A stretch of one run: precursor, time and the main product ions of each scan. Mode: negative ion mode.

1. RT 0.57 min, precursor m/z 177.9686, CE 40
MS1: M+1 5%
(59.0140,100%)

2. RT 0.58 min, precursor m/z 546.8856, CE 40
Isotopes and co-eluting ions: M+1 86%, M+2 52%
(52.1094,47%)
(59.0141,71%)
(63.8356,52%)
(72.3607,48%)
(93.4734,52%)
(148.4510,44%)
(149.1634,54%)
(169.2966,45%)
(247.4038,52%)
(302.2810,100%)

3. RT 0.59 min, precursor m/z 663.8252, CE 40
(50.1945,50%)
(50.2739,50%)
(59.0140,58%)
(67.2654,57%)
(78.6198,53%)
(113.7637,57%)
(140.2988,57%)
(173.5665,65%)
(302.3047,100%)
(393.3428,63%)

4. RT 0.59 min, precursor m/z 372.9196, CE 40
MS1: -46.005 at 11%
(59.0141,100%)
(60.0173,7%)
(61.9886,9%)
(193.9639,11%)
(234.9766,7%)
(235.9745,10%)
(236.9733,23%)
(237.9780,4%)
(238.9691,11%)
(330.9122,10%)

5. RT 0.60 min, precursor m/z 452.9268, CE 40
(59.0141,100%)
(84.9856,44%)
(285.0738,42%)
(302.3015,95%)
(336.9715,43%)

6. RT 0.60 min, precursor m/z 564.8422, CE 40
(71.6460,91%)
(132.1716,100%)
(135.6350,82%)
(202.9606,97%)
(216.3826,92%)
(278.3267,99%)
(305.6311,94%)

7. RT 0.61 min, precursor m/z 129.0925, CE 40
(56.6029,49%)
(69.3552,57%)
(129.0925,100%)

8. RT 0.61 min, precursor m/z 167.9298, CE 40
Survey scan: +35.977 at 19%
(56.4003,46%)
(79.8013,49%)
(128.9156,60%)
(167.9290,100%)

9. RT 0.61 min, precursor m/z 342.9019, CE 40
(52.5658,76%)
(71.3765,78%)
(77.9527,88%)
(80.7865,96%)
(230.8237,83%)
(255.6796,90%)
(310.4678,100%)

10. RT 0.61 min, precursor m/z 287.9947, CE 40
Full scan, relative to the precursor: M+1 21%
(50.2584,17%)
(59.0141,100%)
(63.9990,16%)
(81.3449,15%)
(81.4681,16%)
(81.8420,16%)
(138.5279,17%)
(165.5848,17%)
(278.1023,20%)

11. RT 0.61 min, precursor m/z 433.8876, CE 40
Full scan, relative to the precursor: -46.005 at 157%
(50.7332,35%)
(65.7012,41%)
(76.1142,41%)
(110.5269,38%)
(121.3654,38%)
(144.4919,43%)
(206.5548,39%)
(208.4359,48%)
(302.2871,100%)

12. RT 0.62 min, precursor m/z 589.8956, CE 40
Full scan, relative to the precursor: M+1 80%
(50.5431,83%)
(59.6815,82%)
(68.4963,74%)
(99.2889,78%)
(129.9042,87%)
(299.6752,100%)

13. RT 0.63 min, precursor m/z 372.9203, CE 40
(59.0140,100%)
(193.9638,8%)
(194.9664,9%)
(236.9729,17%)
(252.8696,7%)
(337.2384,9%)

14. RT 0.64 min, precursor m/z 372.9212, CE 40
(59.0140,100%)
(60.0176,10%)
(145.0931,7%)
(236.9734,30%)
(302.2986,15%)

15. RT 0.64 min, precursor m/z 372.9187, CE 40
(59.0140,100%)
(97.1300,10%)
(107.8484,9%)
(115.9215,9%)
(193.9635,14%)
(235.9738,16%)
(236.9718,31%)
(240.7645,11%)
(302.2832,19%)

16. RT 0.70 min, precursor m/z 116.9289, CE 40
(99.9261,34%)
(116.9288,100%)

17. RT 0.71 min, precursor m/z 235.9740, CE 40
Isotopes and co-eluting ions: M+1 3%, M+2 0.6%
(59.0140,100%)
(191.9844,8%)
(235.9739,5%)

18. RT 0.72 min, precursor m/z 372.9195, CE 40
(59.0140,100%)
(163.0365,11%)
(193.9651,16%)
(234.9753,16%)
(236.9737,18%)

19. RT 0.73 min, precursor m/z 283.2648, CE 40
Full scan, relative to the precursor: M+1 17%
(70.8154,1%)
(283.2649,100%)

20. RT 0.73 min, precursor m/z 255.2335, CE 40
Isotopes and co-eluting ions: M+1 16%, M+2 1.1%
(166.8246,1%)
(255.2336,100%)

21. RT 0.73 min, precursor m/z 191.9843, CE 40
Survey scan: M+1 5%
(59.0140,100%)
(107.9267,6%)

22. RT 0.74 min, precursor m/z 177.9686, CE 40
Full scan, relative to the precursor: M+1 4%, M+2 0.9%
(59.0140,100%)

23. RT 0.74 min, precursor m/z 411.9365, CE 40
(59.0140,100%)
(69.1011,8%)
(121.0803,8%)
(234.9770,17%)
(235.9743,62%)
(246.3054,9%)
(302.2855,21%)

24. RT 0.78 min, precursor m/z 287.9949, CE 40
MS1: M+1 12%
(59.0140,100%)
(79.0953,11%)
(88.0429,12%)
(202.9747,11%)

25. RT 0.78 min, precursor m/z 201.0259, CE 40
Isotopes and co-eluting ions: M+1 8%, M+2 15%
(59.0140,100%)
(157.0356,4%)
(158.8934,7%)
(159.8943,5%)
(201.0263,12%)

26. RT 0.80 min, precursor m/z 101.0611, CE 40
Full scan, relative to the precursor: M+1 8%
(57.0347,3%)
(101.0611,100%)

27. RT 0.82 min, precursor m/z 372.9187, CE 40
(59.0140,100%)
(208.8231,13%)
(236.9733,19%)
(302.3018,39%)

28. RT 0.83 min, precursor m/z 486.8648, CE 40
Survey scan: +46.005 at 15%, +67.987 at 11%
(66.0006,65%)
(296.9586,79%)
(302.2848,84%)
(327.9123,100%)

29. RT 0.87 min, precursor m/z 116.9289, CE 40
(99.9261,33%)
(100.9260,1%)
(116.9289,100%)

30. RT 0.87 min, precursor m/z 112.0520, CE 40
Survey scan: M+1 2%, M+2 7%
(64.5163,3%)
(67.7150,3%)
(91.9335,3%)
(112.0519,100%)

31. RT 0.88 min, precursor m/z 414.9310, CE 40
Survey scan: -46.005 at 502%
(59.0141,100%)
(105.0663,73%)
(160.0493,56%)
(343.7303,65%)
(411.8472,58%)

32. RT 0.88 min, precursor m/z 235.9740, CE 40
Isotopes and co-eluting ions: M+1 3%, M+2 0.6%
(59.0140,100%)
(191.9845,8%)
(235.9742,5%)

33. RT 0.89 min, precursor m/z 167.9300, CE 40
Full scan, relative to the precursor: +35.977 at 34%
(57.5598,61%)
(66.1590,72%)
(66.1921,70%)
(80.9814,59%)
(94.4194,71%)
(103.7245,65%)
(135.5489,71%)
(149.1190,67%)
(151.7015,86%)
(167.9297,100%)

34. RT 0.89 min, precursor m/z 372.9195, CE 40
(51.3268,15%)
(55.6396,14%)
(59.0139,100%)
(62.6772,15%)
(65.4577,15%)
(74.0944,15%)
(80.7210,16%)
(95.3464,15%)
(105.2961,15%)
(106.0045,14%)

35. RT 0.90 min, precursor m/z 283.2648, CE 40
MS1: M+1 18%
(70.8155,1%)
(283.2649,100%)

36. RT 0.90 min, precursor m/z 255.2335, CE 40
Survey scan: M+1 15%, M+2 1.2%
(255.1685,1%)
(255.2337,100%)
(255.3149,1%)

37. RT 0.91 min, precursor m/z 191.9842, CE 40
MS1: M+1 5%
(59.0140,100%)
(107.9268,8%)

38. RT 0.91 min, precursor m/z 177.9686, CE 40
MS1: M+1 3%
(59.0140,100%)

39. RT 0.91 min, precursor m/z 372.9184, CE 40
(52.0310,12%)
(53.0870,14%)
(59.0141,100%)
(60.6149,11%)
(65.3568,12%)
(238.9733,14%)

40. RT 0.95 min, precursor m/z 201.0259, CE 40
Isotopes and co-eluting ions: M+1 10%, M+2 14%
(59.0140,100%)
(158.8935,5%)
(159.8939,5%)
(201.0266,13%)

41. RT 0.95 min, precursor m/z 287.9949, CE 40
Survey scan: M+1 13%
(59.0141,100%)
(68.3578,8%)
(71.4393,10%)
(83.5798,8%)
(103.2351,9%)
(116.2732,9%)
(137.0847,10%)

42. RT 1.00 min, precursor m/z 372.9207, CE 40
(52.0427,19%)
(59.0140,100%)
(79.0886,22%)
(124.9064,17%)
(236.9722,37%)
(354.3720,22%)

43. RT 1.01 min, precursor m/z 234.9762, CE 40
(59.0140,100%)
(207.9530,4%)

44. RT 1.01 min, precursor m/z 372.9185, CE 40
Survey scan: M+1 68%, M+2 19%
(50.0326,14%)
(59.0140,100%)
(103.8868,17%)
(144.0218,15%)
(193.9630,22%)
(292.8466,16%)

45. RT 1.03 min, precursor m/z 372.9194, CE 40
(59.0140,100%)
(112.9201,18%)
(235.9742,27%)
(302.3035,22%)
(335.3513,19%)
(349.1683,18%)

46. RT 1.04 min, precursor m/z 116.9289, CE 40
(99.9261,34%)
(116.9288,100%)

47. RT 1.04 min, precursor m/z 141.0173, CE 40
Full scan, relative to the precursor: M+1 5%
(52.0341,11%)
(59.0140,100%)
(79.0892,10%)
(112.8590,10%)
(132.9716,11%)

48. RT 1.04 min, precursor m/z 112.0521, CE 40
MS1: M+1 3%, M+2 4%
(55.7926,3%)
(62.8149,3%)
(77.3556,3%)
(100.2575,3%)
(112.0519,100%)

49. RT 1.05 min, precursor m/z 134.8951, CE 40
(99.9259,5%)
(103.0049,2%)
(127.8584,2%)
(129.9097,3%)
(134.8950,100%)

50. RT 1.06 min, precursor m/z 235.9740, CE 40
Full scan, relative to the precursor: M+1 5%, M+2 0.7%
(59.0140,100%)
(191.9845,8%)
(235.9740,5%)

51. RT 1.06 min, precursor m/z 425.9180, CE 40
(78.9594,56%)
(150.8431,15%)
(217.8587,58%)
(233.8528,55%)
(251.8649,19%)
(263.2679,19%)
(275.8652,100%)
(293.8747,90%)
(302.2825,22%)
(305.8719,17%)

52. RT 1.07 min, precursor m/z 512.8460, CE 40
(178.2021,85%)
(194.0902,77%)
(233.8549,100%)
(353.0239,82%)
(380.8051,100%)

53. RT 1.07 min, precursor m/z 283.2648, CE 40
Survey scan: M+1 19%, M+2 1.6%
(78.9592,1%)
(283.2649,100%)

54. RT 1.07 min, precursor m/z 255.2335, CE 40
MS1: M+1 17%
(78.9594,1%)
(255.2337,100%)

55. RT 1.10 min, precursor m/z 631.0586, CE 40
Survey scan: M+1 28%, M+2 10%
(89.2870,26%)
(98.6855,30%)
(109.7480,27%)
(302.3037,53%)
(381.8286,29%)
(595.0341,100%)

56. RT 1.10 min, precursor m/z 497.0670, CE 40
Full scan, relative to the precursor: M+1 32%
(52.9189,43%)
(72.8932,40%)
(128.0366,47%)
(194.9962,44%)
(252.1978,49%)
(272.0901,52%)
(302.3084,90%)
(304.0618,100%)
(348.3343,40%)
(439.9609,42%)

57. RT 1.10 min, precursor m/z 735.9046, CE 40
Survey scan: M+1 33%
(53.5647,36%)
(58.5114,30%)
(191.7265,33%)
(210.0439,33%)
(302.2794,100%)
(475.8722,76%)

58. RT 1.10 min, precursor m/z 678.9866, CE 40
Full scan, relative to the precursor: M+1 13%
(78.9593,100%)
(96.9700,96%)
(194.0096,57%)
(250.0700,52%)
(302.3018,85%)
(338.9892,95%)
(398.1452,57%)
(653.7228,59%)

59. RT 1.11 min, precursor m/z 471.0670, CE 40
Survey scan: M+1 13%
(78.9590,77%)
(99.0271,41%)
(99.1107,38%)
(214.0640,47%)
(302.2947,100%)

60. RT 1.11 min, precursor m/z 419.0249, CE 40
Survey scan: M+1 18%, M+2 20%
(68.9603,57%)
(78.9593,100%)
(101.1412,49%)
(129.9077,43%)
(153.8876,44%)
(155.9948,42%)
(302.2789,57%)
(351.0750,56%)

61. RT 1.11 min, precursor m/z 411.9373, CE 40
(59.0141,100%)
(76.0559,53%)
(146.1211,57%)
(235.9719,53%)
(340.1205,59%)

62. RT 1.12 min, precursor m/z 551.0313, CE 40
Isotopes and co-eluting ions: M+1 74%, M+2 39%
(151.1600,42%)
(164.2149,43%)
(170.9363,50%)
(246.9038,41%)
(302.2751,100%)
(427.4865,48%)

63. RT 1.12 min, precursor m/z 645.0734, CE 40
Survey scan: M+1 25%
(57.4503,70%)
(121.5898,70%)
(146.4481,81%)
(156.6082,72%)
(323.0796,90%)
(495.8468,100%)
(562.8654,97%)

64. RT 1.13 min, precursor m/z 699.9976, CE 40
(59.2281,34%)
(65.6203,36%)
(114.1892,48%)
(149.1497,39%)
(292.3146,40%)
(302.3009,100%)

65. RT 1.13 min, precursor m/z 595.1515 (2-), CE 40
(112.1880,56%)
(117.1225,66%)
(177.4160,62%)
(215.6278,56%)
(268.0296,73%)
(284.2540,62%)
(302.2813,100%)
(376.9593,61%)
(528.0797,58%)
(552.6669,75%)

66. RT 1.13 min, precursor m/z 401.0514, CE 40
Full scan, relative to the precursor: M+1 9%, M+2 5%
(78.9594,12%)
(96.9604,100%)
(266.9363,5%)

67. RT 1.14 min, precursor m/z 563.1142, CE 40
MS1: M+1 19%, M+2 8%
(78.9591,56%)
(80.9972,22%)
(96.0095,20%)
(96.9700,100%)
(172.0300,21%)
(173.8227,23%)
(259.0233,40%)
(302.2853,46%)
(353.0493,29%)
(553.9647,28%)

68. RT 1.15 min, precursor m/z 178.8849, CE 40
(78.9593,100%)
(87.0090,4%)
(96.9699,7%)

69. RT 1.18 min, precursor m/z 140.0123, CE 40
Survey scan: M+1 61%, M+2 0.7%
(59.0140,6%)
(78.9592,100%)

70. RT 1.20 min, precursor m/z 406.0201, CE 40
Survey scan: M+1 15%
(78.9593,61%)
(79.9576,5%)
(92.9283,5%)
(96.9699,100%)
(124.0077,54%)
(168.0293,4%)
(243.9669,5%)
(259.0232,33%)
(271.0065,5%)
(406.0186,7%)

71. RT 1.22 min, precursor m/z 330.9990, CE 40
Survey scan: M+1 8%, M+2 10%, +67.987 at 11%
(78.9593,5%)
(79.9576,9%)
(124.0078,100%)
(146.0463,8%)
(168.0283,8%)

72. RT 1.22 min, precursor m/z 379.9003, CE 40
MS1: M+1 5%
(78.9592,19%)
(79.9574,6%)
(96.9697,11%)
(124.0077,100%)
(243.9663,19%)

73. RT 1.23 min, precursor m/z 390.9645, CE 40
(78.9592,6%)
(79.9575,8%)
(124.0077,100%)
(154.0122,5%)
(168.0280,13%)
(184.0021,4%)
(227.9445,5%)
(243.9664,8%)
(271.0045,11%)

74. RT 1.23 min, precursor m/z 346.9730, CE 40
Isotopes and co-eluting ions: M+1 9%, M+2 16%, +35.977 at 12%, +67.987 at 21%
(78.9595,7%)
(79.9574,9%)
(124.0078,100%)
(184.0021,4%)
(302.3080,5%)

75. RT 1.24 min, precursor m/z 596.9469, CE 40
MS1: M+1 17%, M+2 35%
(79.9573,8%)
(124.0078,100%)
(271.0042,12%)

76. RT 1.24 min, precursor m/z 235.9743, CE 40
(59.0140,23%)
(79.9576,9%)
(124.0076,100%)

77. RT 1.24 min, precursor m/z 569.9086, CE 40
(78.9591,9%)
(79.9575,6%)
(118.0003,4%)
(124.0078,100%)
(145.0617,6%)
(389.9748,5%)
(489.7310,5%)

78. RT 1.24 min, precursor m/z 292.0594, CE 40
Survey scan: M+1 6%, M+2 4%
(79.9576,10%)
(124.0077,100%)
(145.0623,8%)

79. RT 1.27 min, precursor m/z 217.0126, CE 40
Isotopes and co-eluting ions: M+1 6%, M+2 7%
(89.0246,100%)

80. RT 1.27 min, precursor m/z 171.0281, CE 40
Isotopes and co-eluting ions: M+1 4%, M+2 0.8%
(89.0246,100%)

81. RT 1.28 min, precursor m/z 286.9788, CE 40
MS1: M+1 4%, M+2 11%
(79.9576,10%)
(88.0405,6%)
(124.0077,100%)

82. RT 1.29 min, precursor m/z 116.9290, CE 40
(99.9261,32%)
(116.9288,100%)

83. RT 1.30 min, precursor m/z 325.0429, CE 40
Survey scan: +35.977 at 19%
(59.0141,44%)
(78.9593,34%)
(84.0479,36%)
(88.0406,99%)
(145.0620,100%)
(196.0913,36%)
(272.0374,42%)
(276.2473,43%)

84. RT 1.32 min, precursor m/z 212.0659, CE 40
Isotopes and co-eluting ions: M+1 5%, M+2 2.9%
(88.0406,100%)
(130.0626,26%)

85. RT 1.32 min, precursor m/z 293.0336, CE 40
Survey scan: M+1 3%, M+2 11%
(78.9594,4%)
(79.9576,10%)
(88.0407,18%)
(124.0078,100%)
(130.0625,5%)

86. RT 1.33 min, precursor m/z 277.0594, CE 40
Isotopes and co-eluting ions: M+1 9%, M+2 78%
(79.9576,10%)
(88.0406,7%)
(124.0078,100%)

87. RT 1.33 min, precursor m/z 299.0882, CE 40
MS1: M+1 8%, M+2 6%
(88.0406,100%)
(130.0625,37%)

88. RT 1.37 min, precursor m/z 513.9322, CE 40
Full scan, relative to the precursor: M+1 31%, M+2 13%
(59.0141,100%)
(84.9609,5%)
(141.0175,26%)
(166.7942,6%)
(191.9846,9%)
(235.9735,61%)
(247.0757,6%)
(302.2849,7%)
(317.9757,13%)
(496.9948,7%)

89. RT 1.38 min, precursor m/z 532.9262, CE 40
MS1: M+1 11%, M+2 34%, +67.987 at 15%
(59.0140,100%)
(120.9981,5%)
(141.0175,83%)
(151.0016,5%)
(156.9917,19%)
(238.9943,7%)
(271.0039,6%)

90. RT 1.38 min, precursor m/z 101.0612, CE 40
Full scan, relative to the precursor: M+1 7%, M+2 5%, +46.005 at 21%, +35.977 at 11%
(57.0347,6%)
(101.0611,100%)

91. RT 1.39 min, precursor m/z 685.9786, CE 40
(59.0141,100%)
(73.0753,31%)
(76.9977,30%)
(88.0406,87%)
(130.0624,89%)
(141.0176,44%)
(212.0669,79%)
(224.0190,28%)
(345.0514,32%)
(539.2397,34%)

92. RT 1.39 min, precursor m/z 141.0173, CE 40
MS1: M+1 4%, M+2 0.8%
(59.0140,100%)

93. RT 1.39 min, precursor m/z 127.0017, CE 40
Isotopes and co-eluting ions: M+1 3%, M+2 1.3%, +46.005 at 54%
(59.0141,100%)
(68.9071,5%)
(110.0741,5%)
(124.9901,5%)

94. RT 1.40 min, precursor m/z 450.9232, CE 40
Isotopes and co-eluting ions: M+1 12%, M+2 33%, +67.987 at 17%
(59.0140,100%)
(141.0177,7%)
(145.0145,6%)
(151.1899,5%)
(156.9914,62%)
(181.0123,7%)
(271.0006,10%)
(316.6830,5%)

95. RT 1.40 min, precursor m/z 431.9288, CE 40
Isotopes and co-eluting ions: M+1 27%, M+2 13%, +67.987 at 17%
(59.0140,100%)
(103.8689,5%)
(156.9912,5%)
(191.9848,7%)
(223.7736,5%)
(235.9744,76%)
(302.2923,15%)
(350.7536,5%)

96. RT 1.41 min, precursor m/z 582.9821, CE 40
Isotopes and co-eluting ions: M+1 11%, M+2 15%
(59.0141,100%)
(141.0176,91%)
(146.1321,17%)
(302.3014,20%)
(430.9184,20%)
(441.8877,18%)
(483.0421,17%)

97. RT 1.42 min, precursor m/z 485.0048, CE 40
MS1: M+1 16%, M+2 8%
(59.0140,100%)
(73.0784,12%)
(128.8761,12%)
(141.0171,100%)
(288.9500,14%)

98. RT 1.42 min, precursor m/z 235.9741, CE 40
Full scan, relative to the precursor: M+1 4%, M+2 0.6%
(59.0140,100%)
(191.9845,8%)
(235.9742,5%)

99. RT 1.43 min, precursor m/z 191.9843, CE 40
(59.0140,100%)
(107.9267,7%)

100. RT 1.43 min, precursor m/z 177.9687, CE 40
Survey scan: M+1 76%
(59.0140,100%)
(78.9593,6%)
(80.9655,5%)
(90.9239,5%)
(96.9699,7%)
(151.9527,6%)

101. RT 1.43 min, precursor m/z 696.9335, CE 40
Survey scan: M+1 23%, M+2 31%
(59.0140,74%)
(141.0172,100%)
(223.0211,20%)
(302.3024,24%)
(305.0217,15%)
(320.9990,11%)
(353.7159,10%)
(419.0109,9%)

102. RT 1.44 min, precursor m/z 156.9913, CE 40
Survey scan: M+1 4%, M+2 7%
(59.0140,100%)

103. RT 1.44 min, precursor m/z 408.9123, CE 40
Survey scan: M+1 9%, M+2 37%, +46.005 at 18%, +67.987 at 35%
(59.0140,100%)
(61.9891,19%)
(67.0004,18%)
(68.0004,18%)
(78.9593,20%)
(95.9325,21%)
(156.9921,48%)
(231.1313,19%)
(396.0203,19%)

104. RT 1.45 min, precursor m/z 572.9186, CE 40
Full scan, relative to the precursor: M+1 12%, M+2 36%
(59.0140,100%)
(72.9980,19%)
(141.0177,75%)
(182.9125,18%)
(184.8562,19%)
(278.9305,28%)
(302.2813,48%)
(376.9087,28%)

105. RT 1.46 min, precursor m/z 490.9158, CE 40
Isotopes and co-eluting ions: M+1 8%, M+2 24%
(59.0140,100%)
(141.0165,36%)
(156.9909,36%)
(302.2959,47%)

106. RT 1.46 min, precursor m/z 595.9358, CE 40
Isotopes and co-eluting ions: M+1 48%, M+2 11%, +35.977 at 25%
(59.0139,100%)
(161.8972,46%)
(210.1784,46%)
(235.9745,54%)
(302.2931,90%)
(317.9798,49%)
(480.3699,47%)
(489.3633,49%)
(548.1834,44%)

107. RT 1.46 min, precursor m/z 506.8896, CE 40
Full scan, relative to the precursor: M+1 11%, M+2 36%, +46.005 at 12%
(59.0143,40%)
(129.9045,24%)
(156.9912,26%)
(279.7616,24%)
(280.8187,25%)
(302.2904,100%)
(354.1470,27%)
(449.8112,23%)

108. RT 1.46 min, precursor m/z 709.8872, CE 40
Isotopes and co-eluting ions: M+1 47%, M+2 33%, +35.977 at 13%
(59.0140,100%)
(141.0167,37%)
(172.9459,30%)
(235.9745,94%)
(269.1654,35%)
(299.7478,31%)
(302.2752,38%)
(302.3089,52%)
(314.0519,31%)
(337.9160,27%)

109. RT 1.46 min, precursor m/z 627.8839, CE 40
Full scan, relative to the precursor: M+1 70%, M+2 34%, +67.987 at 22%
(59.0140,83%)
(114.9136,29%)
(233.9299,28%)
(235.9747,56%)
(302.2844,100%)
(304.0678,38%)

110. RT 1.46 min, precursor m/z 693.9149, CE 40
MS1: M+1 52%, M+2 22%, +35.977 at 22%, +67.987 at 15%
(59.0140,100%)
(90.0345,28%)
(133.9214,33%)
(141.0173,36%)
(195.1983,31%)
(235.9746,43%)
(299.9749,33%)

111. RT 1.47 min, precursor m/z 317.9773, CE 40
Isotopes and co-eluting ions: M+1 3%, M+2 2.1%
(59.0140,100%)
(141.0172,5%)
(191.9842,8%)
(235.9741,61%)

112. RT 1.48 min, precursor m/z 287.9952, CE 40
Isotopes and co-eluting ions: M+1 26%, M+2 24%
(58.0131,11%)
(59.0140,100%)
(74.0917,10%)
(75.0923,11%)
(209.0175,15%)

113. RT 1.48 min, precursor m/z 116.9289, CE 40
(99.9261,34%)
(100.9263,3%)
(116.9289,100%)

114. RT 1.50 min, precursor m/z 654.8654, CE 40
(56.7957,29%)
(57.6961,34%)
(59.0141,100%)
(62.1928,39%)
(93.2562,39%)
(130.5586,32%)
(180.0542,35%)
(360.9324,66%)

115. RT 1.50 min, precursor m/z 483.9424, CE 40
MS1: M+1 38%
(59.0140,100%)
(68.7121,68%)
(79.8404,64%)
(118.6110,72%)
(198.4176,65%)
(203.2926,65%)
(237.9749,85%)
(247.4375,70%)
(303.4457,80%)
(327.8951,87%)

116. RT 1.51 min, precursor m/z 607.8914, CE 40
(59.0140,100%)
(128.0035,53%)
(153.8342,45%)
(162.9292,52%)
(483.3932,55%)

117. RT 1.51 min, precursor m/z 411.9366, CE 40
(59.0141,100%)
(235.9740,36%)
(250.9169,17%)
(302.2973,43%)

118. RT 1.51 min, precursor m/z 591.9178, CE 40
(50.1414,46%)
(54.6651,39%)
(58.5870,42%)
(59.0141,100%)
(87.6451,42%)
(146.7774,39%)
(165.3936,40%)
(234.9757,57%)
(274.0487,46%)
(284.5373,40%)

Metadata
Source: Mus musculus
Instrument: Thermo Q Exactive HF hybrid Orbitrap
Sample: strain: C57 (wild-type control for Shank3b); material: anterior cingulate cortex; genotype: wild type; sample source: Anterior Cingulate Cortex; chromatography: Reversed phase; Thermo Hypersil GOLD aQ (100 x 2.1mm,1.9um); treatment: WT
Dataset: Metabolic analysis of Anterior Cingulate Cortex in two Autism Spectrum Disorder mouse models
